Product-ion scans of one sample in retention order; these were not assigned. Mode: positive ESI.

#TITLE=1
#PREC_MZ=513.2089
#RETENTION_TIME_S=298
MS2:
peak 511.3220 I=13
peak 462.2543 I=12
peak 453.2583 I=7
peak 338.1780 I=10
peak 337.1727 I=71
peak 283.2357 I=10
peak 227.1468 I=8
peak 227.0864 I=7
peak 215.1751 I=9
peak 213.1640 I=8
peak 184.0738 I=100
peak 159.1176 I=7
peak 124.9983 I=12
peak 104.1079 I=13

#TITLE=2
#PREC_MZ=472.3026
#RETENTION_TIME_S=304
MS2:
peak 472.3026 I=100
peak 470.2933 I=18
peak 455.3000 I=5
peak 454.2921 I=13
peak 452.2463 I=2
peak 415.3056 I=4
peak 414.2977 I=13
peak 414.2674 I=5
peak 412.2708 I=3
peak 298.2589 I=4
peak 187.1130 I=2
peak 184.0762 I=6
peak 162.1054 I=2
peak 161.0782 I=2

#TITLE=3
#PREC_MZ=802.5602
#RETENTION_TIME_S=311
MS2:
peak 432.3072 I=8
peak 415.2975 I=14
peak 414.2974 I=100
peak 413.2809 I=5
peak 412.2806 I=21
peak 411.2492 I=20

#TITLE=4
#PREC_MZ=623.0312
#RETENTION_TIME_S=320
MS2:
peak 623.0327 I=96
peak 558.0152 I=28
peak 541.0066 I=11
peak 540.0047 I=100
peak 477.9888 I=35
peak 475.9942 I=22
peak 455.9847 I=19
peak 415.9713 I=17
peak 413.9769 I=17
peak 393.9679 I=20
peak 351.9588 I=8
peak 331.9490 I=13
peak 290.9266 I=7
peak 289.9431 I=7

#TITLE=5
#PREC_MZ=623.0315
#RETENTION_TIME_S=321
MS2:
peak 623.0306 I=86
peak 558.0136 I=34
peak 541.0101 I=11
peak 540.0070 I=100
peak 477.9875 I=43
peak 475.9946 I=26
peak 455.9897 I=18
peak 415.9765 I=17
peak 413.9787 I=19
peak 393.9664 I=26
peak 353.9532 I=7
peak 351.9569 I=11
peak 331.9536 I=12
peak 289.9422 I=11

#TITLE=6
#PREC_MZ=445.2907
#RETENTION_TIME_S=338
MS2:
peak 445.2879 I=100
peak 443.2820 I=4
peak 426.2166 I=3
peak 416.7541 I=2
peak 409.2557 I=2
peak 371.2749 I=2
peak 362.1517 I=2
peak 358.2854 I=2
peak 227.1797 I=2
peak 184.0716 I=13
peak 155.0588 I=2
peak 137.0450 I=5
peak 130.0913 I=2
peak 96.0893 I=2

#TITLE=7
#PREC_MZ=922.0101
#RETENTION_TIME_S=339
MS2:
peak 920.4233 I=60
peak 542.5046 I=59
peak 504.2980 I=100
peak 501.1786 I=58
peak 499.2876 I=63
peak 496.3303 I=61
peak 445.2916 I=66
peak 437.2530 I=89
peak 196.1326 I=64
peak 184.0613 I=99
peak 184.0393 I=98
peak 175.0281 I=62
peak 155.0819 I=57
peak 130.0517 I=59

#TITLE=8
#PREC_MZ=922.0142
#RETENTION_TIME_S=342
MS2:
peak 922.0148 I=100
peak 790.2273 I=4
peak 789.9936 I=4
peak 684.8431 I=4
peak 195.0132 I=4
peak 184.0726 I=12
peak 184.0507 I=6
peak 135.0035 I=5

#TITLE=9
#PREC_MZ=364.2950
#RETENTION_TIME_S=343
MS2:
peak 364.2939 I=100
peak 362.2857 I=3
peak 333.2711 I=10
peak 332.2662 I=58
peak 305.2675 I=2
peak 304.2730 I=10
peak 248.2103 I=3
peak 184.0736 I=3

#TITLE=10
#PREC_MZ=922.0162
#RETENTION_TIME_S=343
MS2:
peak 922.0209 I=100
peak 866.8215 I=4
peak 865.5814 I=4
peak 789.9727 I=4
peak 754.6733 I=4
peak 695.8063 I=4
peak 677.9426 I=4
peak 666.0768 I=5
peak 574.2370 I=4
peak 444.2411 I=4
peak 393.2582 I=4
peak 371.1475 I=4
peak 184.0740 I=8
peak 104.1078 I=4

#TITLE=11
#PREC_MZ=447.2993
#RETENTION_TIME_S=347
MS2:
peak 415.2195 I=4
peak 344.1634 I=4
peak 339.2677 I=8
peak 273.1214 I=4
peak 210.1067 I=5
peak 185.0641 I=5
peak 184.0749 I=30
peak 138.0508 I=14
peak 137.0458 I=100

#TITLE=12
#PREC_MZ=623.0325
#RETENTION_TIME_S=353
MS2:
peak 623.0333 I=100
peak 558.0167 I=39
peak 540.9988 I=12
peak 540.0039 I=97
peak 477.9875 I=42
peak 475.9877 I=20
peak 455.9874 I=20
peak 415.9743 I=16
peak 413.9810 I=17
peak 393.9708 I=21
peak 351.9588 I=11
peak 331.9502 I=14
peak 291.9390 I=9
peak 184.0773 I=12

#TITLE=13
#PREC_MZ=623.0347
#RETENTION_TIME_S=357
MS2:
peak 623.0308 I=90
peak 558.0181 I=32
peak 541.0045 I=10
peak 540.0059 I=100
peak 477.9895 I=36
peak 475.9969 I=25
peak 455.9891 I=17
peak 415.9737 I=15
peak 413.9758 I=19
peak 393.9714 I=25
peak 351.9606 I=7
peak 333.9520 I=7
peak 331.9568 I=15
peak 289.9421 I=8

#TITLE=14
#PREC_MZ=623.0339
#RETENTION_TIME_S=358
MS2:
peak 623.0311 I=100
peak 558.0201 I=36
peak 541.0107 I=15
peak 540.0081 I=91
peak 477.9891 I=37
peak 475.9908 I=30
peak 455.9886 I=18
peak 415.9678 I=17
peak 413.9808 I=16
peak 393.9703 I=29
peak 351.9624 I=12
peak 331.9448 I=11
peak 289.9396 I=8
peak 184.0739 I=9

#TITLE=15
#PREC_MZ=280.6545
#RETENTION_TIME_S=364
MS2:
peak 258.0482 I=8
peak 246.9893 I=15
peak 244.0226 I=8
peak 240.1066 I=9
peak 228.9812 I=21
peak 216.9796 I=36
peak 198.9695 I=9
peak 190.9654 I=12
peak 184.0738 I=100
peak 167.0191 I=9
peak 149.0150 I=20
peak 131.0049 I=10
peak 112.9911 I=10
peak 104.1077 I=21

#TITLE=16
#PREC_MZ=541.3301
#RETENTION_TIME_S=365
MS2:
peak 486.2679 I=8
peak 485.2617 I=100
peak 339.2898 I=9
peak 184.0753 I=8
peak 146.9817 I=12
peak 104.1078 I=26

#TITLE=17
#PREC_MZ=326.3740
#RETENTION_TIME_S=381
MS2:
peak 326.3748 I=100
peak 324.2247 I=3
peak 243.2091 I=2
peak 196.9477 I=2
peak 187.2240 I=4
peak 186.2190 I=20
peak 186.1885 I=2
peak 184.2016 I=3
peak 181.0203 I=2
peak 179.1290 I=2
peak 153.0684 I=2
peak 147.0963 I=2
peak 109.0963 I=2
peak 101.0797 I=2

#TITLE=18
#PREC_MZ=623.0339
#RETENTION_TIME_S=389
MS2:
peak 623.0340 I=88
peak 558.0217 I=32
peak 541.0125 I=9
peak 540.0054 I=100
peak 477.9893 I=41
peak 475.9953 I=20
peak 455.9852 I=19
peak 415.9679 I=17
peak 413.9782 I=17
peak 395.9638 I=6
peak 393.9718 I=27
peak 351.9570 I=8
peak 331.9564 I=15
peak 184.0725 I=16

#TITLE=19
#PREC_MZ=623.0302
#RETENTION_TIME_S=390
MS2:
peak 623.0302 I=82
peak 558.0178 I=29
peak 541.0125 I=10
peak 540.0065 I=100
peak 477.9882 I=32
peak 475.9953 I=29
peak 455.9816 I=20
peak 415.9708 I=18
peak 413.9792 I=16
peak 393.9688 I=21
peak 351.9590 I=10
peak 331.9486 I=15
peak 289.9448 I=10
peak 184.0709 I=18

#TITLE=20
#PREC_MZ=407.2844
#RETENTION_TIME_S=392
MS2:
peak 364.2476 I=7
peak 308.2134 I=11
peak 291.2154 I=11
peak 290.2123 I=42
peak 185.0743 I=6
peak 184.0727 I=100
peak 137.0460 I=4
peak 125.0035 I=6

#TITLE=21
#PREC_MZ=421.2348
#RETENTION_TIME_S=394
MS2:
peak 419.2461 I=7
peak 368.2614 I=8
peak 341.2897 I=6
peak 339.2240 I=10
peak 321.1389 I=27
peak 290.2128 I=12
peak 221.0533 I=6
peak 184.0743 I=100
peak 146.9816 I=13
peak 146.1116 I=7
peak 137.0473 I=50
peak 136.0783 I=6
peak 124.9961 I=11
peak 98.9903 I=12

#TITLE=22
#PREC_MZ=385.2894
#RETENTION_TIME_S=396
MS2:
peak 385.2887 I=100
peak 367.3228 I=11
peak 274.2164 I=8
peak 213.1381 I=8
peak 201.1619 I=12
peak 187.1474 I=8
peak 184.0663 I=12
peak 171.1161 I=7
peak 160.1217 I=8
peak 159.1174 I=13
peak 145.1018 I=11
peak 133.1036 I=9
peak 125.0035 I=10
peak 107.0794 I=7

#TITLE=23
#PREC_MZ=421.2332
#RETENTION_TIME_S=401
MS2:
peak 364.2205 I=4
peak 360.2615 I=7
peak 321.1371 I=8
peak 277.2042 I=4
peak 221.0488 I=10
peak 203.0504 I=5
peak 185.0724 I=8
peak 184.0741 I=100
peak 165.1212 I=4
peak 146.9871 I=6
peak 124.9980 I=4

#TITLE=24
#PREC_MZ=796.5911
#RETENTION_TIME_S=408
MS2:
peak 796.6000 I=11
peak 738.5173 I=4
peak 737.5065 I=12
peak 614.5091 I=13
peak 613.5284 I=16
peak 592.5341 I=5
peak 591.5213 I=5
peak 184.0732 I=100
peak 146.9826 I=47

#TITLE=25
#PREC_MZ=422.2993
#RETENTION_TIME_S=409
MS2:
peak 422.3011 I=68
peak 404.2841 I=9
peak 377.2923 I=9
peak 376.2973 I=35
peak 365.1919 I=8
peak 363.2792 I=18
peak 362.2771 I=100
peak 344.2649 I=12
peak 332.2729 I=16
peak 321.1412 I=21
peak 221.0557 I=14
peak 184.0716 I=71
peak 146.9809 I=21
peak 136.0777 I=15

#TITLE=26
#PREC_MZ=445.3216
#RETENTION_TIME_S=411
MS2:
peak 443.3335 I=25
peak 393.1378 I=5
peak 319.1959 I=5
peak 293.2086 I=8
peak 186.0765 I=5
peak 185.0812 I=16
peak 184.0739 I=100
peak 139.1183 I=7
peak 124.9955 I=7
peak 121.1068 I=5
peak 104.1091 I=9

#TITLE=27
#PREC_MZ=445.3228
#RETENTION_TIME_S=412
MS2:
peak 445.3262 I=6
peak 443.3322 I=100
peak 385.1804 I=4
peak 241.1357 I=5
peak 185.0680 I=8
peak 184.0735 I=93
peak 139.1151 I=4

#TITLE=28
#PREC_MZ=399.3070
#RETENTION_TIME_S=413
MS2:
peak 399.3060 I=100
peak 397.3282 I=3
peak 397.1348 I=2
peak 380.2898 I=2
peak 339.2067 I=3
peak 312.2527 I=2
peak 311.2850 I=5
peak 282.2927 I=2
peak 231.0560 I=2
peak 217.0963 I=2
peak 201.1672 I=3
peak 184.0737 I=12
peak 99.9919 I=2
peak 98.9715 I=2

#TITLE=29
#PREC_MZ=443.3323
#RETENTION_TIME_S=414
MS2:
peak 443.3334 I=100
peak 410.2496 I=3
peak 228.1206 I=3
peak 185.0735 I=4
peak 184.0714 I=32
peak 181.0902 I=2
peak 143.0913 I=3
peak 137.0434 I=3
peak 125.0024 I=5

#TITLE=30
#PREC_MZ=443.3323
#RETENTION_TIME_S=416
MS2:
peak 443.3307 I=100
peak 441.3084 I=8
peak 377.2602 I=7
peak 360.2615 I=5
peak 322.8836 I=5
peak 184.0724 I=90
peak 172.0771 I=5
peak 137.0437 I=8

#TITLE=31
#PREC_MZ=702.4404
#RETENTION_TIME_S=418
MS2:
peak 702.4420 I=5
peak 644.3531 I=6
peak 643.3557 I=12
peak 643.3101 I=9
peak 520.3718 I=12
peak 519.3666 I=25
peak 519.3171 I=10
peak 497.3917 I=5
peak 321.1411 I=5
peak 185.0750 I=13
peak 184.0737 I=100
peak 146.9832 I=6
peak 104.1103 I=6

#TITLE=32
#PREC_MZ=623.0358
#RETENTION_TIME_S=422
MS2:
peak 623.0328 I=92
peak 558.0143 I=40
peak 541.0120 I=14
peak 540.0063 I=100
peak 478.9873 I=10
peak 477.9855 I=43
peak 475.9893 I=28
peak 455.9815 I=22
peak 415.9700 I=14
peak 413.9827 I=18
peak 393.9686 I=26
peak 331.9583 I=12
peak 329.9540 I=10
peak 184.0730 I=16

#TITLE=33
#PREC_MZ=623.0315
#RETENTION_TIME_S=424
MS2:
peak 623.0316 I=100
peak 558.0215 I=40
peak 541.0063 I=15
peak 540.0075 I=99
peak 477.9897 I=51
peak 475.9940 I=31
peak 455.9861 I=23
peak 415.9641 I=12
peak 413.9746 I=17
peak 393.9673 I=28
peak 351.9586 I=10
peak 331.9542 I=11
peak 290.9224 I=11
peak 184.0735 I=17

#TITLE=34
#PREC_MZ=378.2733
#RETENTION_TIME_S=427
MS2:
peak 378.2709 I=39
peak 347.2533 I=16
peak 346.2454 I=100
peak 318.2546 I=21
peak 300.2480 I=6
peak 234.1657 I=4
peak 184.0667 I=4
peak 178.0970 I=5

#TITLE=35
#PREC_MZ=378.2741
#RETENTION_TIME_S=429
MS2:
peak 378.2730 I=62
peak 347.2503 I=17
peak 346.2448 I=100
peak 346.1515 I=5
peak 329.2300 I=8
peak 328.2361 I=18
peak 319.2599 I=5
peak 318.2547 I=15
peak 302.2537 I=9
peak 262.1906 I=4
peak 250.1862 I=4
peak 206.1622 I=5
peak 184.0744 I=5
peak 178.1001 I=4

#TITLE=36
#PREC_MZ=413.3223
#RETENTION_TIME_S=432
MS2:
peak 413.3214 I=100
peak 355.2012 I=4
peak 353.2814 I=3
peak 351.2553 I=3
peak 337.1961 I=14
peak 319.1851 I=3
peak 284.8579 I=3
peak 249.1392 I=3
peak 225.1112 I=3
peak 184.0733 I=13
peak 184.0431 I=3
peak 125.0136 I=3
peak 124.9952 I=5

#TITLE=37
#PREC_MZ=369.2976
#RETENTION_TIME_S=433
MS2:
peak 369.2939 I=100
peak 317.2021 I=6
peak 264.2527 I=6
peak 216.9838 I=9
peak 184.0802 I=7

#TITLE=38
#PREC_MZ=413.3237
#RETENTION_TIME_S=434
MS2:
peak 413.3183 I=100
peak 345.2287 I=4
peak 337.2050 I=13
peak 184.0740 I=11
peak 180.0939 I=5
peak 174.0171 I=5

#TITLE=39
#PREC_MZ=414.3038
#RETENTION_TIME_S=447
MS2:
peak 406.3011 I=6
peak 404.2860 I=7
peak 388.2941 I=15
peak 388.2594 I=7
peak 388.2240 I=4
peak 350.2659 I=5
peak 339.2189 I=6
peak 337.1761 I=4
peak 333.2547 I=8
peak 332.2665 I=29
peak 190.9529 I=6
peak 184.0731 I=100
peak 135.0817 I=4
peak 124.9989 I=6

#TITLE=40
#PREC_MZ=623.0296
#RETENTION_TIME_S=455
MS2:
peak 623.0294 I=84
peak 558.0140 I=27
peak 541.0225 I=9
peak 540.0056 I=100
peak 477.9871 I=53
peak 475.9962 I=16
peak 455.9893 I=15
peak 415.9733 I=16
peak 413.9725 I=18
peak 393.9644 I=27
peak 351.9586 I=9
peak 331.9536 I=9
peak 289.9408 I=10
peak 184.0742 I=27

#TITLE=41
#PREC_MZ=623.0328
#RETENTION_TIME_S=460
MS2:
peak 623.0339 I=100
peak 558.0174 I=36
peak 541.0086 I=19
peak 540.0059 I=99
peak 477.9899 I=50
peak 475.9899 I=21
peak 457.9841 I=16
peak 455.9879 I=20
peak 415.9736 I=20
peak 413.9762 I=22
peak 393.9660 I=34
peak 331.9522 I=15
peak 287.9477 I=12
peak 184.0726 I=15

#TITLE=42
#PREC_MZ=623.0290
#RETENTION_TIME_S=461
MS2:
peak 623.0358 I=91
peak 558.0157 I=35
peak 541.0092 I=13
peak 540.0063 I=100
peak 477.9903 I=51
peak 475.9913 I=22
peak 457.9709 I=11
peak 455.9852 I=17
peak 415.9744 I=14
peak 413.9719 I=15
peak 393.9689 I=17
peak 331.9530 I=15
peak 287.9480 I=9
peak 184.0722 I=15

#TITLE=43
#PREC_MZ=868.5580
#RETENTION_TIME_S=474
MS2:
peak 866.5659 I=9
peak 811.5892 I=24
peak 810.5994 I=54
peak 808.5957 I=14
peak 796.5649 I=11
peak 752.5167 I=18
peak 751.5208 I=18
peak 628.5286 I=13
peak 628.4980 I=15
peak 627.5422 I=26
peak 627.5048 I=16
peak 605.5607 I=10
peak 184.0732 I=100
peak 146.9813 I=59

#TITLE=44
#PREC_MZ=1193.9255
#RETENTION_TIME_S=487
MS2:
peak 812.6109 I=16
peak 811.6013 I=32
peak 810.5983 I=100
peak 796.6037 I=14
peak 789.6159 I=16
peak 788.6156 I=22
peak 785.5834 I=9
peak 752.5310 I=13
peak 751.5284 I=33
peak 628.5587 I=13
peak 627.5339 I=11
peak 627.5073 I=9
peak 184.0737 I=95
peak 146.9836 I=24

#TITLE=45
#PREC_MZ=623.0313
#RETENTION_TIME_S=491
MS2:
peak 623.0367 I=97
peak 559.0131 I=7
peak 558.0114 I=32
peak 541.0144 I=12
peak 540.0055 I=100
peak 477.9918 I=51
peak 477.8988 I=11
peak 475.9906 I=18
peak 455.9812 I=22
peak 415.9707 I=19
peak 413.9777 I=18
peak 393.9677 I=29
peak 351.9610 I=14
peak 331.9581 I=8

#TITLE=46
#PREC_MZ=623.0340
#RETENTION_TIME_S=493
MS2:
peak 623.0312 I=84
peak 559.0256 I=7
peak 558.0163 I=35
peak 541.0146 I=11
peak 540.0087 I=100
peak 477.9890 I=37
peak 475.9956 I=22
peak 457.9850 I=7
peak 455.9898 I=10
peak 415.9670 I=21
peak 413.9635 I=13
peak 393.9631 I=18
peak 353.9560 I=7
peak 331.9521 I=12

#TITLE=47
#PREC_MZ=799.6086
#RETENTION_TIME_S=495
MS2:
peak 797.5811 I=4
peak 796.5867 I=6
peak 796.5479 I=4
peak 788.6093 I=8
peak 751.5259 I=7
peak 185.0777 I=6
peak 184.0734 I=100
peak 146.9824 I=10

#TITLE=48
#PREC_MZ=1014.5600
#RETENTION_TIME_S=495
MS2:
peak 879.5506 I=9
peak 878.5959 I=6
peak 812.6088 I=16
peak 811.6041 I=58
peak 810.5970 I=100
peak 809.5766 I=8
peak 752.5305 I=15
peak 751.5179 I=29
peak 628.5451 I=7
peak 628.5067 I=6
peak 627.5370 I=17
peak 606.5378 I=8
peak 164.9919 I=10
peak 146.9781 I=31

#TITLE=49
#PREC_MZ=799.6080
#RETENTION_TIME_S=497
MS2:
peak 797.5929 I=5
peak 796.5870 I=7
peak 788.6068 I=7
peak 627.5314 I=5
peak 185.0738 I=4
peak 184.0731 I=100
peak 146.9817 I=10

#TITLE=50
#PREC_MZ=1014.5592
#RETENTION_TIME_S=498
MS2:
peak 812.5952 I=15
peak 811.6172 I=46
peak 811.5427 I=26
peak 810.5906 I=100
peak 810.4805 I=19
peak 808.5850 I=11
peak 752.5396 I=14
peak 751.5226 I=25
peak 628.5302 I=15
peak 627.5278 I=21
peak 605.5602 I=12
peak 184.0722 I=18
peak 164.9991 I=13
peak 146.9797 I=42

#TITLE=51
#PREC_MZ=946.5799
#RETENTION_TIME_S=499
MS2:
peak 812.5922 I=13
peak 811.6065 I=49
peak 811.5476 I=19
peak 810.5936 I=100
peak 808.5855 I=12
peak 752.5227 I=25
peak 751.5225 I=37
peak 751.4342 I=13
peak 628.5294 I=28
peak 627.5283 I=35
peak 605.5540 I=18
peak 184.0706 I=17
peak 164.9940 I=7
peak 146.9819 I=52

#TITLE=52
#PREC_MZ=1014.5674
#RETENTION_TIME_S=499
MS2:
peak 878.5710 I=9
peak 812.6066 I=20
peak 811.5980 I=55
peak 811.4812 I=10
peak 810.5903 I=100
peak 810.4467 I=11
peak 809.5947 I=10
peak 752.5273 I=21
peak 751.5329 I=33
peak 751.4699 I=16
peak 628.5231 I=9
peak 627.5326 I=16
peak 184.0652 I=12
peak 146.9801 I=33

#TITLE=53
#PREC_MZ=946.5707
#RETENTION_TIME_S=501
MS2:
peak 812.6004 I=14
peak 811.5987 I=52
peak 811.4586 I=6
peak 810.5979 I=100
peak 810.3849 I=8
peak 753.5262 I=8
peak 752.5240 I=39
peak 751.5207 I=45
peak 629.5168 I=7
peak 628.5439 I=17
peak 627.5323 I=42
peak 605.5504 I=21
peak 184.0808 I=7
peak 146.9824 I=95

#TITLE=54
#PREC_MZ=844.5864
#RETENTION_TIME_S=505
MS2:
peak 841.5976 I=8
peak 811.6090 I=11
peak 811.5754 I=10
peak 810.6063 I=20
peak 810.5616 I=16
peak 751.5402 I=11
peak 751.4918 I=8
peak 627.5220 I=9
peak 606.5634 I=12
peak 336.9106 I=7
peak 267.2733 I=6
peak 185.0801 I=13
peak 184.0733 I=100
peak 146.9855 I=23

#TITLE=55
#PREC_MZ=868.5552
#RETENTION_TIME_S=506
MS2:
peak 811.5897 I=25
peak 811.5349 I=10
peak 810.6016 I=73
peak 810.5182 I=26
peak 753.5543 I=11
peak 752.5196 I=15
peak 751.5281 I=41
peak 739.4754 I=15
peak 628.5375 I=21
peak 627.5354 I=53
peak 627.4743 I=10
peak 605.5361 I=18
peak 184.0757 I=33
peak 146.9825 I=100

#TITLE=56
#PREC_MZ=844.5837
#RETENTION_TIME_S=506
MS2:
peak 842.5321 I=10
peak 812.5895 I=11
peak 811.6015 I=17
peak 810.5922 I=52
peak 810.4507 I=9
peak 784.5886 I=8
peak 780.5454 I=10
peak 752.5204 I=9
peak 751.5339 I=9
peak 655.5602 I=7
peak 185.0685 I=13
peak 184.0735 I=100
peak 184.0208 I=11
peak 146.9828 I=13

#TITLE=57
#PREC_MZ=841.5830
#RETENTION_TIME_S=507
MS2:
peak 810.5897 I=11
peak 778.6069 I=5
peak 751.5282 I=9
peak 655.5635 I=8
peak 654.6262 I=4
peak 627.5330 I=11
peak 605.5295 I=8
peak 601.4890 I=4
peak 226.9461 I=10
peak 200.9529 I=4
peak 185.0712 I=10
peak 184.0723 I=100
peak 184.0178 I=5
peak 146.9790 I=20

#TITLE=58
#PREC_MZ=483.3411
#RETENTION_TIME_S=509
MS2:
peak 481.5540 I=48
peak 481.4023 I=7
peak 481.3581 I=6
peak 480.5449 I=100
peak 480.4270 I=7
peak 480.3836 I=5
peak 423.3207 I=11
peak 423.2656 I=6
peak 301.1516 I=6
peak 257.3030 I=10
peak 256.2894 I=6
peak 236.2343 I=5
peak 224.2430 I=7
peak 135.0018 I=5

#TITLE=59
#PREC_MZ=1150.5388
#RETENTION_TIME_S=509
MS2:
peak 879.5911 I=15
peak 878.5817 I=15
peak 812.5945 I=20
peak 811.6021 I=63
peak 811.4990 I=13
peak 810.5922 I=100
peak 810.4940 I=25
peak 810.4354 I=13
peak 784.5755 I=11
peak 752.5247 I=14
peak 751.5265 I=31
peak 627.5434 I=19
peak 184.0752 I=19
peak 146.9857 I=18

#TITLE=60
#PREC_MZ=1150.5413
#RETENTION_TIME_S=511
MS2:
peak 879.5905 I=10
peak 878.5820 I=16
peak 812.6082 I=15
peak 812.5087 I=12
peak 811.6044 I=43
peak 811.4349 I=11
peak 810.6038 I=100
peak 810.5110 I=17
peak 810.4693 I=13
peak 752.5428 I=10
peak 751.5358 I=18
peak 751.4953 I=22
peak 627.5324 I=13
peak 146.9808 I=20

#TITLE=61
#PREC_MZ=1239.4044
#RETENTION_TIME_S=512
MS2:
peak 878.5838 I=13
peak 813.5962 I=11
peak 812.6077 I=15
peak 811.5901 I=43
peak 810.6030 I=100
peak 810.5235 I=17
peak 809.5768 I=10
peak 808.5703 I=9
peak 782.5662 I=9
peak 781.5739 I=7
peak 751.5151 I=12
peak 627.5479 I=7
peak 184.0698 I=8
peak 146.9800 I=9

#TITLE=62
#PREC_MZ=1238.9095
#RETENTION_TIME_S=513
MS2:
peak 879.5964 I=7
peak 878.5851 I=14
peak 813.6101 I=9
peak 812.6074 I=22
peak 812.5625 I=14
peak 811.6006 I=43
peak 811.4942 I=9
peak 810.5981 I=100
peak 810.5134 I=18
peak 785.6030 I=6
peak 780.5622 I=7
peak 752.5315 I=9
peak 751.5306 I=10
peak 226.9473 I=13

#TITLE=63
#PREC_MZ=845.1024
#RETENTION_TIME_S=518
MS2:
peak 812.6060 I=12
peak 811.6078 I=42
peak 811.5187 I=11
peak 811.4026 I=10
peak 810.5955 I=100
peak 784.5861 I=12
peak 784.5234 I=11
peak 781.5461 I=11
peak 780.5475 I=13
peak 752.5310 I=19
peak 751.5200 I=30
peak 627.5366 I=13
peak 184.0689 I=67
peak 146.9796 I=17

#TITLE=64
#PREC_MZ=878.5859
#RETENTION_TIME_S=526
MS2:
peak 812.6131 I=20
peak 811.6036 I=54
peak 810.5948 I=98
peak 753.5483 I=6
peak 752.5294 I=23
peak 751.5217 I=51
peak 629.5400 I=6
peak 628.5339 I=26
peak 627.5355 I=55
peak 606.5563 I=11
peak 605.5463 I=27
peak 467.2621 I=6
peak 164.9908 I=9
peak 146.9810 I=100

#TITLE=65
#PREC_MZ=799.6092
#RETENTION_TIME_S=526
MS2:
peak 797.5906 I=5
peak 788.6159 I=9
peak 784.5798 I=4
peak 752.5289 I=6
peak 751.5364 I=5
peak 737.5015 I=5
peak 627.5330 I=5
peak 185.0777 I=9
peak 184.0724 I=100
peak 146.9841 I=14

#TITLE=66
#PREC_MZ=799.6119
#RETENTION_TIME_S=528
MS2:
peak 797.5771 I=4
peak 796.5721 I=4
peak 788.6110 I=11
peak 784.5770 I=5
peak 751.5001 I=5
peak 185.0744 I=5
peak 184.0728 I=100
peak 146.9813 I=15

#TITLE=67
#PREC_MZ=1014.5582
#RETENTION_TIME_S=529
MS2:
peak 813.5858 I=5
peak 812.5963 I=21
peak 811.5925 I=49
peak 811.4590 I=5
peak 810.5993 I=100
peak 753.5359 I=7
peak 752.5372 I=14
peak 751.5199 I=31
peak 751.4658 I=7
peak 628.5288 I=9
peak 627.5294 I=15
peak 627.4930 I=9
peak 226.9512 I=6
peak 146.9809 I=26

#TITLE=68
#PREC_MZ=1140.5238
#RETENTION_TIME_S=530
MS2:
peak 879.6152 I=7
peak 878.5879 I=8
peak 812.5988 I=15
peak 811.6034 I=55
peak 811.5159 I=12
peak 810.6024 I=100
peak 810.5147 I=22
peak 810.4540 I=12
peak 752.5363 I=11
peak 752.4982 I=13
peak 751.5047 I=12
peak 725.5010 I=8
peak 627.5237 I=13
peak 146.9834 I=16

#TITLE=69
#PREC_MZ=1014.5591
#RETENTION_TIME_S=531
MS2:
peak 878.5505 I=7
peak 812.6163 I=28
peak 811.6082 I=85
peak 810.5889 I=100
peak 810.5084 I=21
peak 810.4449 I=7
peak 753.5328 I=7
peak 752.5345 I=14
peak 751.5181 I=38
peak 628.5377 I=14
peak 627.5346 I=32
peak 605.5641 I=11
peak 226.9296 I=6
peak 146.9806 I=22

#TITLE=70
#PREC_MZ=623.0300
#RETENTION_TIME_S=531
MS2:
peak 623.0325 I=100
peak 558.0116 I=28
peak 541.0096 I=18
peak 540.0016 I=65
peak 478.9935 I=11
peak 477.9907 I=35
peak 475.9932 I=15
peak 455.9893 I=25
peak 415.9639 I=16
peak 413.9757 I=17
peak 393.9703 I=19
peak 333.9585 I=10
peak 331.9547 I=16
peak 287.9519 I=10

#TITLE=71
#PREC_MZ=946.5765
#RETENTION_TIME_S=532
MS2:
peak 812.5922 I=20
peak 811.6012 I=53
peak 810.5957 I=100
peak 752.5260 I=17
peak 751.5266 I=71
peak 751.4081 I=11
peak 751.3718 I=7
peak 628.5419 I=26
peak 627.5355 I=49
peak 606.5538 I=12
peak 605.5601 I=21
peak 226.9482 I=10
peak 164.9872 I=8
peak 146.9802 I=96

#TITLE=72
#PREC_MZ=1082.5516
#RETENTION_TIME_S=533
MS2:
peak 879.5866 I=6
peak 878.5848 I=9
peak 878.5382 I=4
peak 812.5878 I=23
peak 811.6030 I=58
peak 811.4205 I=4
peak 810.5989 I=100
peak 752.5299 I=11
peak 751.5141 I=20
peak 627.5374 I=13
peak 627.4328 I=5
peak 553.3862 I=7
peak 226.9544 I=6
peak 146.9832 I=22

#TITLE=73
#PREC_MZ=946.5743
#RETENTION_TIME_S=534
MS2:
peak 812.6112 I=18
peak 811.6032 I=61
peak 811.5314 I=15
peak 810.5990 I=100
peak 810.4412 I=9
peak 752.5322 I=24
peak 751.5213 I=50
peak 629.5294 I=7
peak 628.5170 I=17
peak 627.5291 I=46
peak 606.5468 I=7
peak 605.5506 I=18
peak 164.9889 I=8
peak 146.9814 I=68

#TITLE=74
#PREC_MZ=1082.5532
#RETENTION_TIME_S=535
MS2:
peak 879.5968 I=5
peak 812.6080 I=18
peak 811.6014 I=51
peak 811.5360 I=10
peak 810.5957 I=100
peak 808.5791 I=6
peak 752.5457 I=6
peak 752.4996 I=7
peak 751.5266 I=12
peak 751.4956 I=13
peak 627.5204 I=10
peak 526.3298 I=5
peak 226.9479 I=9
peak 146.9821 I=22

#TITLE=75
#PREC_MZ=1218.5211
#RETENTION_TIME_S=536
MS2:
peak 878.6201 I=10
peak 878.5787 I=13
peak 813.6105 I=9
peak 812.6256 I=27
peak 812.5704 I=16
peak 811.5951 I=42
peak 810.5997 I=100
peak 810.4492 I=10
peak 808.5942 I=11
peak 752.5530 I=9
peak 751.5519 I=8
peak 627.4857 I=9
peak 184.0814 I=13
peak 146.9761 I=9

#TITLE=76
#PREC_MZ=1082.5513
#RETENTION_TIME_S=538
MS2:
peak 878.6063 I=5
peak 812.6075 I=12
peak 811.5992 I=41
peak 810.6060 I=100
peak 810.4439 I=7
peak 784.5915 I=5
peak 752.5704 I=6
peak 751.5236 I=15
peak 751.4713 I=7
peak 627.5455 I=7
peak 605.5323 I=5
peak 336.9300 I=5
peak 226.9524 I=7
peak 146.9821 I=11

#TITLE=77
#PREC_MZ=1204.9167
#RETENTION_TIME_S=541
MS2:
peak 947.5819 I=6
peak 869.6555 I=6
peak 868.5446 I=6
peak 827.6628 I=5
peak 812.6121 I=19
peak 811.6083 I=61
peak 810.5963 I=100
peak 808.5690 I=6
peak 788.6145 I=5
peak 784.5591 I=11
peak 751.5473 I=5
peak 627.5421 I=5
peak 226.9432 I=6
peak 146.9741 I=6

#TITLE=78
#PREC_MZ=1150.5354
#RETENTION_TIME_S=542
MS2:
peak 879.5844 I=13
peak 878.5822 I=20
peak 878.5125 I=8
peak 812.6046 I=18
peak 811.5975 I=54
peak 810.5978 I=100
peak 810.3800 I=6
peak 809.5654 I=7
peak 752.5084 I=8
peak 751.5107 I=21
peak 627.5303 I=10
peak 404.9223 I=7
peak 216.9128 I=8
peak 146.9801 I=14

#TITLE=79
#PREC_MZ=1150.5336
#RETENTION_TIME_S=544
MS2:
peak 879.5954 I=15
peak 878.5974 I=18
peak 878.5142 I=10
peak 812.6203 I=28
peak 811.5911 I=64
peak 810.5997 I=100
peak 810.4604 I=12
peak 752.5205 I=7
peak 752.4453 I=7
peak 751.5336 I=23
peak 226.9438 I=9
peak 184.0695 I=7
peak 146.9813 I=18
peak 146.9612 I=8

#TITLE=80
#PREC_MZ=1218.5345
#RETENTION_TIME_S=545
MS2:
peak 879.5671 I=7
peak 878.6105 I=9
peak 813.5968 I=11
peak 812.6068 I=14
peak 811.6039 I=48
peak 811.5156 I=9
peak 811.3781 I=6
peak 810.6027 I=100
peak 782.5522 I=6
peak 753.4854 I=7
peak 751.3818 I=9
peak 627.5209 I=10
peak 226.9523 I=15
peak 146.9819 I=8

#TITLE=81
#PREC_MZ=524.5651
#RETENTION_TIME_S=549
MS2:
peak 522.6044 I=10
peak 297.3276 I=5
peak 296.3280 I=6
peak 282.2755 I=6
peak 268.2635 I=26
peak 265.2683 I=5
peak 264.2664 I=20
peak 252.2702 I=5
peak 251.2542 I=22
peak 250.2503 I=100
peak 250.1944 I=5
peak 238.2555 I=17
peak 236.2367 I=4
peak 216.9107 I=5

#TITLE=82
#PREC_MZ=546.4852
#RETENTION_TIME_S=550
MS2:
peak 546.4790 I=100
peak 216.9260 I=13
peak 203.9936 I=3
peak 158.9701 I=6
peak 135.0040 I=6
peak 109.1006 I=5

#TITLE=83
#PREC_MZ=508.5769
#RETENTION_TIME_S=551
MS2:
peak 508.5759 I=100
peak 371.1411 I=4
peak 284.3308 I=4
peak 268.2561 I=7
peak 265.2716 I=8
peak 264.2711 I=5
peak 256.3078 I=4
peak 256.2768 I=8
peak 251.2568 I=5
peak 250.2508 I=24
peak 238.2605 I=5
peak 236.2329 I=3
peak 174.9989 I=3
peak 104.9797 I=4

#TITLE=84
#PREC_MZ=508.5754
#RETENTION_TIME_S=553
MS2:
peak 508.5809 I=100
peak 424.3760 I=4
peak 316.1734 I=4
peak 284.3279 I=4
peak 269.2633 I=4
peak 264.2709 I=7
peak 251.2622 I=4
peak 250.2555 I=14
peak 245.9617 I=4
peak 238.2523 I=4
peak 236.2314 I=5
peak 184.8877 I=7
peak 176.0682 I=4
peak 135.0086 I=6

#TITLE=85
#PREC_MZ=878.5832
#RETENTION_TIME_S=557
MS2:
peak 812.5965 I=17
peak 811.6088 I=63
peak 810.5928 I=100
peak 810.5101 I=17
peak 752.5257 I=36
peak 751.5288 I=58
peak 628.5331 I=25
peak 627.5284 I=62
peak 627.4534 I=13
peak 606.5521 I=12
peak 605.5482 I=24
peak 226.9511 I=19
peak 200.9485 I=22
peak 146.9810 I=87

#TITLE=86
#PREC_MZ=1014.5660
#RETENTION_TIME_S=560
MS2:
peak 812.6171 I=23
peak 811.5990 I=50
peak 810.5988 I=100
peak 752.5333 I=18
peak 751.5079 I=23
peak 627.5266 I=26
peak 605.5421 I=10
peak 336.9423 I=9
peak 336.9193 I=11
peak 270.9769 I=13
peak 226.9526 I=32
peak 216.9270 I=10
peak 158.9683 I=9
peak 146.9799 I=29

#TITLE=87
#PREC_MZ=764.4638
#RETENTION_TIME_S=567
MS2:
peak 561.5113 I=10
peak 560.5046 I=24
peak 226.9523 I=55
peak 185.0724 I=6
peak 184.0724 I=100
peak 158.9636 I=60
peak 135.0054 I=6

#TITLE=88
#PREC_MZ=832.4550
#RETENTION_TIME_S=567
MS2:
peak 561.5047 I=8
peak 560.4973 I=16
peak 294.9355 I=5
peak 227.9565 I=5
peak 226.9496 I=100
peak 226.8962 I=4
peak 216.9261 I=10
peak 200.9507 I=5
peak 158.9651 I=42

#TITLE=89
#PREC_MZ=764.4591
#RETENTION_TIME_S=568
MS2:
peak 561.5010 I=12
peak 560.5037 I=17
peak 560.4341 I=10
peak 362.9327 I=5
peak 226.9507 I=55
peak 218.9167 I=5
peak 216.9225 I=13
peak 216.9034 I=9
peak 200.9531 I=5
peak 186.0826 I=5
peak 185.0795 I=12
peak 184.0724 I=100
peak 158.9649 I=54

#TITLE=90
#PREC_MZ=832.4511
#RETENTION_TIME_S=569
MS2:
peak 561.4900 I=5
peak 560.4943 I=14
peak 352.9014 I=6
peak 294.9426 I=6
peak 226.9481 I=100
peak 218.9145 I=7
peak 216.9229 I=6
peak 200.9458 I=6
peak 184.0743 I=5
peak 159.9717 I=4
peak 158.9646 I=38

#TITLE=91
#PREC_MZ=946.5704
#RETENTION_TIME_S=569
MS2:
peak 812.5955 I=23
peak 811.5960 I=43
peak 810.5907 I=100
peak 753.5585 I=15
peak 752.5176 I=22
peak 751.5221 I=32
peak 751.4544 I=13
peak 627.5258 I=33
peak 472.8984 I=14
peak 270.9766 I=26
peak 226.9520 I=28
peak 216.9157 I=32
peak 200.9513 I=34
peak 146.9834 I=84

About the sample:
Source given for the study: animalia
Mass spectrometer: maXis
Preparation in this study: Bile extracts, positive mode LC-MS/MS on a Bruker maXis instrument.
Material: bile
Method: positive mode LC-MS/MS, maXis
Study: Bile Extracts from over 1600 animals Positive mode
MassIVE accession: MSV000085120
